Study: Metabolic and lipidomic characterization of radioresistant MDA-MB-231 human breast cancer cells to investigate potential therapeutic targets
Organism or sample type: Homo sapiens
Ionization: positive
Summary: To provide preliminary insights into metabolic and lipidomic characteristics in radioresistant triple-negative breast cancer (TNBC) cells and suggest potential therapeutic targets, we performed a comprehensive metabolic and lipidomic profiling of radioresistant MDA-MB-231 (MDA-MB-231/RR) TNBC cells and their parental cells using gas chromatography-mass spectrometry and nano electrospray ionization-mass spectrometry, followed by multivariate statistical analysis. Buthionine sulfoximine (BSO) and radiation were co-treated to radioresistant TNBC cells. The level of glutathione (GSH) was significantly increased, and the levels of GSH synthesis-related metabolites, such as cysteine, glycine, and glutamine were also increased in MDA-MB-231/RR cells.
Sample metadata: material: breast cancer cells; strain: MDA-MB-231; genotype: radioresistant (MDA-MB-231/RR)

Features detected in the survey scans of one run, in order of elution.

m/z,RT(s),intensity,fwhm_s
768.4,113,2.4e4,8
752.6,113,2.0e4,1
684.1,113,3.4e4,5
789.7,113,3.2e4,8
686.1,113,2.4e4,6
1034.5,113,2.4e4,1
827.6,113,2.2e4,1
523.0,113,2.0e4,5
985.4,113,2.6e4,10
719.9,113,2.3e4,6
775.9,113,2.0e4,4
598.9,113,2.0e4,3
593.8,114,3.3e4,1
894.2,114,2.2e4,1
784.9,114,3.8e4,3
508.7,114,2.5e4,5
1155.7,114,2.0e4,1
1040.8,114,2.8e4,3
625.6,114,2.5e4,5
830.4,114,2.1e4,1
622.3,114,2.1e4,6
732.5,114,4.2e4,6
824.0,114,2.5e4,4
628.0,114,2.3e4,5
575.8,114,2.2e4,2
1036.6,114,2.6e4,4
688.0,114,2.4e4,12
598.6,114,2.3e4,5
583.0,114,2.1e4,9
508.6,114,2.5e4,3
633.0,114,2.5e4,6
721.8,114,2.2e4,2
734.6,114,2.2e4,2
771.4,114,2.2e4,1
642.8,114,2.1e4,10
835.3,114,2.1e4,3
638.3,114,2.7e4,3
1015.5,114,2.3e4,1
485.1,114,2.3e4,6
592.5,114,4.2e4,4
578.1,114,3.7e4,5
628.0,115,2.6e4,9
986.3,115,2.2e4,8
794.5,115,2.1e4,2
1032.9,115,2.0e4,5
1014.3,115,3.0e4,5
821.2,115,2.9e4,7
823.2,115,2.3e4,8
775.6,115,2.9e4,4
613.2,115,2.7e4,5
1038.1,115,2.2e4,2
706.7,115,2.0e4,1
685.3,115,3.5e4,3
805.7,115,2.9e4,5
782.6,115,2.9e4,6
823.6,115,2.6e4,5
598.0,115,2.1e4,2
897.3,115,2.0e4,3
720.4,115,4.2e4,7
762.5,115,3.3e4,17
806.6,115,2.4e4,8
616.8,115,2.4e4,5
760.0,116,4.1e4,1
590.9,116,3.0e4,10
1168.3,116,2.4e4,5
985.6,116,2.4e4,1
643.2,116,2.1e4,8
835.2,116,2.1e4,3
806.0,116,2.0e4,4
842.6,116,2.4e4,5
562.4,116,2.2e4,1
807.0,116,2.2e4,1
1027.4,116,2.0e4,1
707.5,116,2.0e4,3
747.7,116,2.0e4,3
537.1,116,2.0e4,7
1034.4,116,2.3e4,7
730.5,116,2.1e4,4
799.3,116,3.1e4,4
1036.4,116,2.9e4,7
1039.9,116,2.3e4,2
828.2,116,2.0e4,5
615.4,116,2.4e4,2
629.0,116,2.0e4,2
758.1,116,3.1e4,2
612.4,116,2.8e4,8
562.8,116,2.5e4,1
586.5,116,2.2e4,2
596.5,116,2.0e4,8
816.6,116,3.7e4,7
817.2,116,4.0e4,9
807.3,116,2.6e4,2
1054.2,116,2.0e4,1
792.3,116,2.3e4,6
705.1,116,2.2e4,7
826.1,116,2.1e4,4
776.8,117,3.2e4,2
566.1,117,2.2e4,1
1129.5,117,2.1e4,1
1037.2,117,2.1e4,3
